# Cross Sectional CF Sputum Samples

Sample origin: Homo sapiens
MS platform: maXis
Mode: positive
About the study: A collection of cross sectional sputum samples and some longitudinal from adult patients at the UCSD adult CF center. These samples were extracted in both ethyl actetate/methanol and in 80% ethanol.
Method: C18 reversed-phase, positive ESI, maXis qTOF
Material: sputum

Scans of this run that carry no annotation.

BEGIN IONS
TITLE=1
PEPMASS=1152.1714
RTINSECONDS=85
231.1517 100
229.1368 26
232.1533 18
66.9552 14
132.8339 13
320.3255 13
453.1897 13
230.1472 13
234.1304 12
228.8371 11
86.0572 11
227.9387 11
769.4223 11
773.3091 11
1052.2773 11
112.8629 10
233.1276 10
929.2160 10
442.1947 10
98.0977 9
505.2310 9
622.4096 9
639.3710 9
228.1158 9
635.2508 9
879.4774 9
316.9861 8
546.2882 8
169.8048 8
825.0374 8
237.1073 8
493.9319 8
214.0377 7
657.3246 7
940.8443 7
922.0310 7
END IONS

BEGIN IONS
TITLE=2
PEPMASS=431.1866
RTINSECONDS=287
431.1862 100
429.2943 13
105.0085 12
181.0667 12
135.0638 12
222.9357 12
406.2085 11
362.0468 11
373.1725 11
213.0441 11
344.2171 11
158.0683 10
213.0702 10
217.1203 10
287.1085 10
380.2838 10
158.9820 10
429.2275 10
161.0015 10
299.0299 10
303.2422 10
109.0300 9
375.1325 9
313.2805 9
133.0351 9
231.1496 8
138.8614 8
227.0001 8
308.0316 8
148.0311 8
247.9322 8
316.9365 8
278.2012 8
353.6942 8
140.0401 8
312.9604 7
END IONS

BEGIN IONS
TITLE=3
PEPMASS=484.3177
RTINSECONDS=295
484.3171 100
142.0355 12
260.1404 11
244.2455 11
142.9208 10
248.9977 10
277.1081 10
129.0253 10
129.0705 10
352.1071 10
219.1552 10
265.1440 9
185.0695 9
384.1900 9
356.2074 9
401.2196 9
203.0339 9
171.0689 9
245.2487 8
214.1192 8
263.0182 8
217.0851 8
338.2826 8
465.4513 8
470.2888 8
324.1190 7
73.8882 7
329.1599 7
193.1401 7
231.9907 7
427.2077 7
429.1782 7
86.0590 7
228.1579 6
292.8739 6
394.2222 6
END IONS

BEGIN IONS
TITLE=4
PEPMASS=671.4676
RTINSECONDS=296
186.1013 100
566.4334 38
129.0714 29
233.1563 22
231.1495 21
288.2751 21
567.4277 20
184.0496 17
200.0954 17
455.2834 17
117.0306 17
194.8874 17
258.1389 16
437.1848 16
485.2662 16
134.9713 15
340.1607 15
95.0511 15
244.1339 15
248.1575 15
130.0549 15
439.1898 15
117.0577 15
144.0353 15
199.0898 15
371.1474 15
112.0531 14
635.2053 14
338.2019 14
510.2554 14
228.0857 14
227.0937 14
260.1403 14
211.1837 13
252.1414 13
244.2564 13
END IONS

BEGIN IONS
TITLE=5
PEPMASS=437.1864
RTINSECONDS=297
437.1849 100
121.0156 18
168.0345 15
208.7592 13
410.3979 13
168.0087 12
266.0088 12
108.0542 12
164.0812 12
120.0572 11
362.3378 11
228.0886 10
323.1030 10
84.0524 10
129.0782 10
237.0352 10
95.0452 10
398.1907 10
303.1070 10
337.0840 10
286.1523 9
435.3983 9
104.0853 9
395.0313 9
435.2490 9
180.9649 9
145.0896 9
199.0841 8
272.9700 8
368.1202 8
175.1259 8
346.2373 8
190.8204 8
378.1736 8
380.1478 8
184.0511 8
END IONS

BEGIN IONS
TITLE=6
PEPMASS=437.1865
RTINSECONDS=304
437.1864 100
303.1072 14
259.0783 3
169.0207 3
260.0807 2
87.0192 2
135.0491 2
141.8151 2
151.1194 2
268.1370 2
295.8959 2
136.0613 2
119.0517 2
285.1512 2
230.0657 2
155.0876 1
89.0080 1
267.7498 1
347.9264 1
407.1687 1
107.0520 1
410.8049 1
118.0568 1
264.1478 1
409.1667 1
295.3422 1
435.1165 1
435.4359 1
356.3123 1
52.0785 1
233.0517 1
120.0618 1
166.0610 1
379.1758 1
410.3578 1
126.9377 1
END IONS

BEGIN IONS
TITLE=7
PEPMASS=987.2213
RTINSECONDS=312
358.1623 100
359.1664 18
471.2451 17
437.1883 13
337.2593 12
584.3414 11
494.3071 10
360.1632 10
253.1051 8
472.2428 8
567.1265 7
234.1607 7
467.1767 7
388.0061 7
658.8795 7
574.2743 7
643.2617 7
496.2936 6
147.0499 6
212.0816 6
749.2092 6
392.2783 6
343.1444 6
518.3239 6
526.8790 6
567.3301 6
507.3195 6
517.3085 6
646.5939 6
626.2239 6
969.7262 6
358.2162 5
360.2067 5
576.0234 5
536.1459 5
216.0697 5
END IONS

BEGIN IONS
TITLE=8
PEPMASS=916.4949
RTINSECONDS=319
361.2616 100
362.2653 41
502.2848 17
503.2950 16
542.3183 14
500.2594 13
504.2960 11
203.1566 9
445.2264 9
483.2453 7
543.3089 7
181.0478 6
327.2794 6
428.0089 6
107.0498 6
198.0391 6
123.0849 5
145.0775 5
437.1976 5
48.9414 5
163.9873 5
185.0558 5
197.1420 5
259.1855 5
337.2502 5
371.1702 5
270.7377 5
269.2077 5
337.0949 5
125.0619 5
163.0869 5
281.1933 5
184.0461 5
124.8516 4
332.3085 4
195.1233 4
END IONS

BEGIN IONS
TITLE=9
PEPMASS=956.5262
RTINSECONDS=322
542.3170 100
543.3190 35
478.2873 28
337.2617 25
483.2389 18
339.2760 12
460.2697 9
184.0514 9
544.3342 8
146.9565 7
484.2516 6
480.2982 6
338.2622 5
546.2921 4
483.3105 4
437.1799 4
485.2529 4
479.2856 4
340.2735 4
316.3072 4
544.2731 4
252.0719 4
478.1281 4
546.3435 4
104.0790 4
216.0755 4
283.0835 4
566.3220 4
261.1095 3
282.2078 3
522.2416 3
544.2351 3
270.0742 3
417.2315 3
604.3311 3
179.1161 3
END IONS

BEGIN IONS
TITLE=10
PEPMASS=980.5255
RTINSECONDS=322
566.3146 100
502.2870 66
478.2837 42
567.3230 42
479.2899 33
503.2852 26
337.2593 22
361.2627 20
339.2769 19
504.2979 18
544.3288 16
184.0535 15
316.3142 15
437.1922 15
484.2779 15
568.3196 14
438.1820 12
338.2661 11
507.2398 11
460.2745 11
542.3065 11
922.0121 11
500.2844 10
457.2250 10
481.3284 9
570.2458 9
399.3777 9
566.2498 9
198.1496 9
222.2178 9
558.2096 9
154.9786 8
356.1283 8
507.2913 8
701.3384 8
420.1896 8
END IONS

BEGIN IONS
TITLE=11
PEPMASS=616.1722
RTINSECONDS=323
616.1719 100
557.1578 32
272.2785 11
461.2231 10
104.0812 10
309.9078 10
170.0664 10
171.0636 9
264.2608 9
261.1866 9
282.2620 8
285.1712 8
154.9836 8
613.2875 8
337.0876 8
130.0798 7
327.1716 7
123.0871 7
447.3344 7
160.0793 7
439.1980 7
508.2512 7
184.1185 7
344.6744 7
121.0353 7
129.0320 7
173.0744 6
300.1446 6
487.2080 6
558.1563 6
180.0433 6
266.2683 6
317.1664 6
337.1278 6
569.3821 6
314.1112 6
END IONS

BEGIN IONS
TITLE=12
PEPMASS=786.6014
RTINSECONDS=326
184.0492 100
185.0517 17
605.5670 14
603.5247 13
786.5942 10
783.5670 8
476.2752 8
439.1872 8
724.5169 6
437.1822 6
486.1686 6
337.1169 6
344.2132 6
110.0977 6
175.1075 5
314.9892 5
604.5252 5
120.9368 5
236.0904 5
606.5537 5
186.0554 5
391.6997 5
217.0996 5
266.2326 5
540.0424 5
167.0463 5
543.3310 5
209.1357 5
247.0875 5
593.1289 5
438.1887 5
87.0636 5
104.0772 5
415.2165 5
457.3292 5
470.3358 5
END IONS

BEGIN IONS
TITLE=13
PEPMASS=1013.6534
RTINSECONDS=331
496.3353 100
184.0489 54
518.3205 48
546.2732 28
496.3882 25
520.3270 24
339.2772 23
524.2886 16
459.2468 15
340.2788 15
497.3460 14
454.2838 14
470.1848 14
547.2684 14
247.0977 14
88.0443 13
476.2721 13
436.2822 12
519.3129 12
341.2978 12
210.9480 11
542.9149 11
207.9757 11
119.0527 11
140.9828 11
213.1338 11
312.8264 10
351.2678 10
568.3323 10
867.4501 10
494.1169 10
521.3342 10
582.4103 10
794.3789 10
354.1276 10
250.0935 10
END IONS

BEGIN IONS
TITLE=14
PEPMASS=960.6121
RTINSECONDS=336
339.2790 100
522.3494 68
184.0501 34
544.3274 34
480.2993 29
340.2798 28
523.3487 17
481.3037 15
545.3345 14
440.3081 14
485.2620 12
496.3384 10
519.3130 10
185.0612 7
438.2862 7
486.2584 7
732.8610 7
432.8673 6
341.2975 6
661.3409 6
502.2945 6
916.5331 6
525.2965 6
546.3851 6
571.3190 6
187.9038 6
270.1623 6
438.4024 6
212.0786 5
264.7521 5
298.1501 5
546.3293 5
146.9535 5
420.2505 5
518.3224 5
942.4597 5
END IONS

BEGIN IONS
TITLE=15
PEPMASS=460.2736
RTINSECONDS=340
417.2286 100
176.9681 32
419.2393 29
120.9347 25
337.2600 23
399.2215 20
418.2291 19
194.9807 17
136.9055 17
215.1211 15
184.0566 15
145.9730 15
284.2754 14
227.2428 14
458.3759 14
176.9975 13
287.1455 12
337.3033 12
81.0333 12
105.0309 12
147.0819 12
398.2584 12
225.1467 12
419.2694 12
290.2664 12
190.9496 11
215.9354 11
420.2510 11
118.0331 11
300.9823 11
457.2913 11
101.0244 10
142.0023 10
158.9519 10
270.2181 10
272.9111 10
END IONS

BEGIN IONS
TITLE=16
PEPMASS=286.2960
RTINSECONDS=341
268.2842 100
269.2873 29
214.9111 17
145.0402 16
136.9055 13
201.1317 13
181.0104 13
110.0415 12
111.0848 12
162.0602 12
154.8401 11
210.0828 10
122.0437 10
270.2834 10
146.0684 10
268.2445 10
95.0491 10
216.9591 10
154.9144 9
210.9713 9
215.9763 9
136.0523 9
193.1013 8
215.1648 8
240.2109 8
284.3121 8
171.0584 8
134.8674 8
195.9269 7
184.0565 7
196.9133 6
208.9145 6
282.6991 6
267.7531 5
END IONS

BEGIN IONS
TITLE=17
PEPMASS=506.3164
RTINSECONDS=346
365.2972 100
184.0495 81
104.0733 62
445.2639 52
366.2975 38
109.0667 27
95.0468 27
334.2979 26
447.2157 25
314.2680 17
317.3575 15
97.0706 15
121.0746 15
75.0862 15
124.9672 15
108.0541 14
173.1162 14
236.0934 14
291.2644 14
327.2686 14
123.0827 14
146.9492 14
162.9929 13
167.9726 13
200.1205 13
61.0202 13
101.0243 13
105.0776 13
172.9973 13
195.9907 13
226.0035 13
250.1312 12
377.2115 12
50.9292 12
244.1461 12
268.1401 12
END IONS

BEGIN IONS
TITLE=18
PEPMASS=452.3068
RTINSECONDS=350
280.2841 100
281.2879 22
298.2963 22
299.3064 8
378.2654 8
98.9524 7
434.2966 5
452.3083 4
89.0268 4
282.1412 4
110.9424 4
98.0603 4
172.0585 4
121.0638 4
450.3518 4
85.9945 4
149.1096 4
102.0182 4
279.8717 3
129.0705 3
435.0876 3
255.0098 3
108.9346 3
449.2794 3
109.0674 3
97.0723 3
161.1100 3
141.9967 3
360.2523 3
86.0590 3
149.0732 3
280.1146 3
254.3118 3
282.2990 3
167.0002 3
336.1906 3
END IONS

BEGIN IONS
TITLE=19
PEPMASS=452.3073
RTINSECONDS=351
280.2847 100
298.2971 40
281.2885 30
154.9858 10
98.9492 9
434.2867 9
84.0416 9
97.0678 7
299.3004 7
98.0623 6
181.1978 6
119.0507 6
287.0928 6
299.0493 5
123.9757 5
198.9609 5
211.9834 5
95.0220 5
75.0967 5
236.2709 5
378.2681 5
263.1118 5
297.1285 5
265.2379 5
279.7654 4
291.2160 4
390.3399 4
158.0508 4
282.2922 4
283.2912 4
435.3531 4
136.0501 4
433.1823 4
95.0492 4
242.0912 4
107.0500 4
END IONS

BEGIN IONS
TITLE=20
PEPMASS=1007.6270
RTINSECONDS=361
482.3165 100
526.2841 51
483.3199 45
524.3632 40
341.2903 34
464.3061 27
525.3625 18
504.3018 17
527.2870 14
184.0496 14
526.3563 13
482.3840 12
342.2930 11
484.3287 10
509.2952 8
421.2685 7
530.3130 6
274.7957 6
465.3027 6
570.2831 6
421.3430 6
522.3455 6
727.5207 6
288.2576 6
528.2870 6
809.5964 6
603.1334 6
106.0152 5
358.1678 5
389.1811 5
198.0304 5
176.8585 5
508.2952 5
461.2565 5
482.2484 5
526.0753 5
END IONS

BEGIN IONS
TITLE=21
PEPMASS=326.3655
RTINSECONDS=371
326.3648 100
186.1999 50
187.2056 18
184.1822 11
92.0257 9
105.0328 7
154.1332 7
185.1883 7
186.2287 7
163.0487 7
151.0239 7
95.0452 7
210.0970 7
81.0332 6
117.0391 6
105.0042 6
294.1302 6
127.0071 6
213.1076 6
187.2339 6
88.0051 5
94.0050 5
209.0522 5
306.2995 5
136.9559 5
194.0859 5
311.2355 5
154.9142 5
248.9409 5
183.0570 5
121.0746 5
188.2037 5
258.1366 4
118.9377 3
186.0795 3
324.2473 3
END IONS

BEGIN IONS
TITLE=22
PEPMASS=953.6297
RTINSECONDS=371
488.3041 100
489.3122 33
445.2626 28
490.3202 19
488.3692 10
446.2674 9
427.2495 8
573.3734 7
809.5939 6
488.9733 6
117.0628 6
270.6984 6
294.3041 5
339.2957 5
487.3086 5
808.6024 5
770.5851 5
221.1579 5
434.2912 5
599.5316 5
184.0617 5
447.2666 5
360.1838 5
319.1662 5
431.3217 5
705.4872 5
467.3199 5
286.2531 4
492.4213 4
932.6172 4
249.1448 4
369.1658 4
652.2114 4
771.4572 4
514.2922 4
707.5374 4
END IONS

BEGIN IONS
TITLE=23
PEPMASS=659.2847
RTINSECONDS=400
659.2830 100
184.0508 11
639.3128 4
582.2382 3
337.0250 3
323.1757 3
375.2111 3
527.3138 2
583.2528 2
394.0796 2
599.3494 2
600.3582 2
415.1634 2
527.1735 2
640.3216 2
475.3696 2
246.8405 2
267.1074 2
379.2702 2
657.3878 2
235.1747 2
363.2653 1
151.8362 1
290.2697 1
476.3256 1
526.1758 1
119.0548 1
525.1688 1
310.1644 1
168.0731 1
292.1050 1
119.0157 1
128.0535 1
280.2672 1
428.4694 1
453.1806 1
END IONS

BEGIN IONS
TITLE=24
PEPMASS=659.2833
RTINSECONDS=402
659.2833 100
184.0496 19
283.2468 18
396.0828 16
657.5732 14
243.1251 13
267.1073 13
543.3826 13
372.2078 12
521.2264 12
326.1963 12
600.3720 12
379.2660 11
656.4612 11
153.0268 11
210.0825 11
373.2948 11
115.0448 10
259.0477 10
228.1184 10
343.1956 10
516.3770 10
130.0639 10
657.4050 10
150.9848 10
195.1815 10
304.1633 10
194.9760 10
290.1579 10
113.8578 9
391.1474 9
656.5694 9
474.2712 9
495.3193 9
599.7943 9
209.2621 9
END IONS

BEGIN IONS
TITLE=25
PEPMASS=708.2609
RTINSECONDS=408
184.0495 100
667.2342 32
668.2391 23
669.2333 21
185.0506 12
337.0981 11
652.2014 8
686.2386 6
687.2262 6
379.2606 6
101.0243 6
126.0743 6
708.2548 6
705.4679 6
127.0138 6
507.2745 6
177.0915 6
333.0518 5
566.5479 5
274.0912 5
286.2945 5
305.1524 5
705.3790 5
169.1756 5
265.2315 5
271.1926 5
670.2343 5
115.0108 5
413.2589 5
309.2639 5
123.0077 5
415.1039 5
124.9696 5
184.0895 5
178.0824 5
280.1009 5
END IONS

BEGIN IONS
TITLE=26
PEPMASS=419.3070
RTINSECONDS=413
148.9967 100
340.3466 18
417.3837 15
150.0676 15
154.9860 15
195.1066 14
148.8789 14
162.1031 14
238.0494 13
298.3081 13
62.9763 13
209.0923 12
267.2293 12
109.0154 12
308.1534 12
91.0192 11
157.0747 11
152.9703 11
271.2188 11
120.9958 11
291.1410 11
322.1245 11
109.0652 11
315.2855 11
375.1641 11
95.0200 10
61.0870 10
149.0221 10
149.9945 10
163.0868 10
335.2068 10
402.2870 10
156.9825 9
192.9824 9
222.0488 9
235.1565 9
END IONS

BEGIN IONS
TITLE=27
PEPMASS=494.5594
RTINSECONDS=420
494.5584 100
363.1596 14
364.1672 10
270.3050 9
411.4214 9
322.3337 9
251.0247 7
326.8588 7
365.1586 6
183.1297 6
346.3002 6
307.0934 6
249.1324 6
253.0265 6
125.0383 6
233.0879 6
84.0415 6
283.2340 6
99.0137 5
133.0470 5
270.2310 5
252.1445 5
337.0621 5
163.0437 5
421.2207 5
352.7448 5
79.0122 5
115.0876 5
226.1650 5
321.1384 5
154.9860 5
155.9008 5
304.2641 5
125.1006 5
142.0259 5
234.1424 5
END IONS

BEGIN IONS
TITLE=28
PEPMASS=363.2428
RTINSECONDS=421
148.9967 100
251.0624 13
284.2766 11
252.0737 6
77.8901 6
148.9202 5
85.1059 5
277.1443 5
169.0412 5
130.0277 5
77.9762 5
208.0503 5
218.1438 5
153.0417 5
235.0712 5
124.0575 4
120.9996 4
361.2375 4
147.0891 4
150.0003 4
253.0830 4
151.0767 4
125.0695 4
251.0220 4
167.0157 4
294.1748 4
105.0349 4
361.3427 4
208.8541 4
196.0521 3
290.1413 3
275.0994 3
305.1213 3
223.0633 3
56.9764 3
149.9313 3
END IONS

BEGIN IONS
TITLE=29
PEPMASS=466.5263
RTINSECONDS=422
466.5283 100
382.3939 25
383.3922 23
163.0863 19
116.0796 15
250.1240 15
179.0452 12
123.0504 11
84.9061 11
464.4801 11
183.1190 11
207.0479 10
270.3015 10
113.1017 10
141.0938 9
190.0982 9
111.0890 9
161.0973 9
205.1783 9
297.2893 9
323.1353 9
195.1040 9
364.3842 9
165.1322 8
191.0880 8
392.0815 8
464.3308 8
139.0489 8
142.0982 8
208.1106 8
211.0926 8
254.2356 8
348.4234 8
375.3260 8
133.9223 8
161.9868 8
END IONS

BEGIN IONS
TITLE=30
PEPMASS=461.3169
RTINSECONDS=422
461.3182 100
250.1295 12
402.2100 9
139.0793 8
222.0193 7
456.0845 7
173.0692 7
297.2722 7
51.0557 7
81.0333 6
177.0656 6
346.1581 6
149.0683 6
247.8475 6
347.1480 6
238.1416 6
381.3932 6
175.0838 6
161.0443 6
273.1738 6
382.3888 6
403.2328 6
450.6833 6
147.0481 6
184.0619 6
188.1057 5
268.2835 5
197.0583 5
153.0318 5
381.2573 5
225.1735 5
304.8991 5
200.0954 5
321.1941 5
345.1249 5
79.0158 5
END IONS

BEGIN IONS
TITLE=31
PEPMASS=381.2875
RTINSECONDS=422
109.0678 100
298.2975 63
324.3192 57
346.6519 48
299.3062 48
81.0333 47
321.0979 41
176.0850 40
147.0915 40
172.1497 40
128.0806 39
366.7523 36
149.0637 36
204.0663 36
131.0523 35
160.0567 35
158.0882 35
365.2462 34
379.1873 34
187.0491 33
130.1434 32
376.9762 32
106.0031 31
317.1346 30
148.0625 30
127.0834 29
134.0719 29
280.0878 29
210.1001 28
352.3456 28
193.0626 28
151.1169 27
191.0760 27
214.2267 27
294.1169 27
148.0819 27
END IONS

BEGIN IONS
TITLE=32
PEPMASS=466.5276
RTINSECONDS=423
466.5265 100
382.3887 10
149.1047 9
101.0244 8
329.1561 7
85.0289 6
282.3027 6
225.0900 6
242.2664 6
87.0117 6
107.0499 5
179.0443 5
225.0572 5
51.9250 5
207.0851 5
251.8479 5
309.2818 5
187.0356 5
268.2933 5
279.1403 5
232.1282 5
270.2987 5
125.0717 5
214.2325 5
215.2318 5
97.0095 5
149.0027 5
197.0639 5
384.4041 5
226.1800 5
302.1629 5
307.1876 5
341.4158 5
464.3217 5
209.1616 4
254.2324 4
END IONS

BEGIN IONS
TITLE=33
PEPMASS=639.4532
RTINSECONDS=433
280.1377 100
320.1356 66
234.1323 36
262.1264 27
321.1435 27
228.1203 21
477.3088 19
338.1387 18
246.1306 18
278.1239 17
376.2079 17
256.1129 16
637.5023 16
215.1149 14
298.1506 14
250.1279 14
333.1678 14
199.1092 13
302.1247 13
235.1368 13
262.1635 12
281.1396 12
403.3562 11
274.1313 11
317.1714 11
580.4144 10
217.1221 10
208.1161 10
303.1795 10
265.1404 10
98.0070 10
290.8593 10
231.1361 9
320.1781 9
117.0369 9
121.0715 9
END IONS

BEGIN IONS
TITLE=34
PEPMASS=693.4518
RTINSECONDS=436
693.4509 100
184.0520 21
146.9588 17
506.3544 13
433.2975 12
690.5255 12
311.2744 12
691.4467 12
638.4500 12
514.4512 12
125.0694 11
262.2059 11
551.3436 11
309.2686 11
211.0693 11
690.4409 10
212.0757 10
147.0866 10
284.2419 10
653.5226 10
186.0497 10
321.2259 10
563.3688 10
554.2195 9
138.0214 9
166.0686 9
235.1290 9
523.3618 9
134.0304 9
217.0907 9
482.4017 9
490.3105 9
493.3393 9
203.1271 9
226.0931 9
411.3688 9
END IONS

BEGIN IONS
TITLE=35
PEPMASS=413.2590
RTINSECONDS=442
413.2562 100
301.1277 62
188.9953 35
302.1285 18
170.9801 7
411.4782 7
189.0220 6
284.7720 4
189.9967 4
280.2942 4
256.2176 4
126.0388 4
129.0230 4
213.0644 4
322.1783 4
339.2155 4
151.0681 4
111.0136 4
111.9942 4
185.0722 4
319.1275 4
322.2925 4
161.1100 3
154.9540 3
323.2819 3
347.0630 3
95.0472 3
109.0688 3
163.1327 3
194.0391 3
395.3754 3
410.4102 3
152.0766 3
213.1630 3
245.1757 3
285.1579 3
END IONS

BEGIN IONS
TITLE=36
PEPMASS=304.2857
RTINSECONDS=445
304.2869 100
80.0114 17
176.0350 14
65.0340 13
215.1065 13
114.0299 13
165.0889 13
129.0524 13
252.2931 13
302.2945 12
91.0175 12
243.0914 12
262.1419 11
210.0681 11
228.0918 11
174.0647 11
278.1317 11
258.0635 10
72.0921 10
172.0690 10
212.2352 10
214.2181 9
207.0995 9
283.0904 9
117.0457 9
203.0594 9
131.0524 9
188.0922 9
248.0888 8
161.0873 8
266.1064 7
144.9388 7
END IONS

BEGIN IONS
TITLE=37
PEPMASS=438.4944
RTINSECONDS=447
438.4963 100
354.3616 15
215.2436 15
298.3325 14
355.3637 13
226.2340 8
81.0297 8
232.1633 8
312.2909 8
196.0996 8
436.4488 8
148.9955 8
182.0928 8
213.0702 8
386.4065 8
49.9613 7
272.1334 7
134.9830 7
242.2639 7
270.2410 7
226.2788 7
243.2588 7
324.2765 7
289.2313 7
201.1008 6
260.1725 6
291.0972 6
301.2032 6
337.3326 6
119.0572 6
227.1799 6
392.3337 6
98.9445 6
214.2263 6
241.1239 6
252.1763 6
END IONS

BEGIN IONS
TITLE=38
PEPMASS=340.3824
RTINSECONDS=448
340.3828 100
107.0150 13
69.9450 13
228.2119 13
257.2402 13
270.2606 13
304.1569 13
134.9760 13
156.0495 13
252.2489 13
245.1010 12
338.3264 12
153.1033 12
213.1157 12
198.0981 12
215.8069 12
215.0599 11
223.2007 11
251.1607 11
251.1040 10
279.1006 10
268.9516 9
322.2355 9
298.2844 9
161.0292 8
265.2023 8
296.1362 8
174.0358 8
337.0040 8
209.1474 7
236.2220 6
END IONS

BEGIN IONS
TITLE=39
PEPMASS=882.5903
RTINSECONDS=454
882.5878 100
451.3661 63
184.0487 55
757.5114 23
878.7230 17
698.5288 15
453.3675 15
124.0620 14
146.9494 14
444.1892 12
396.4713 12
185.0536 12
95.0492 11
132.8981 11
425.5165 11
725.6310 11
777.1005 11
426.1893 11
812.7557 10
83.0436 10
463.2195 10
817.5898 10
837.6758 10
160.0920 10
399.3065 10
542.4710 10
337.0880 10
361.2189 10
713.5421 10
115.0450 10
453.4099 10
460.2165 10
534.3205 10
593.3667 10
649.3573 10
445.1930 9
END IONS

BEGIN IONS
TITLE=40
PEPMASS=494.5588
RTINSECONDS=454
494.5603 100
254.2316 20
255.2136 15
226.2333 11
492.5463 9
270.2664 9
106.0339 8
182.0499 7
288.2741 7
270.3175 6
168.0785 6
169.0646 6
208.1136 6
251.0330 6
139.0443 6
272.2416 6
175.0182 6
244.7246 6
364.1530 6
237.1120 6
244.2365 6
248.2172 6
419.2369 6
437.9619 5
242.1592 5
355.3375 5
410.4245 5
271.3075 5
298.3291 5
363.1560 5
182.1304 5
250.0498 5
413.4122 5
85.0638 5
184.0543 5
256.2177 5
END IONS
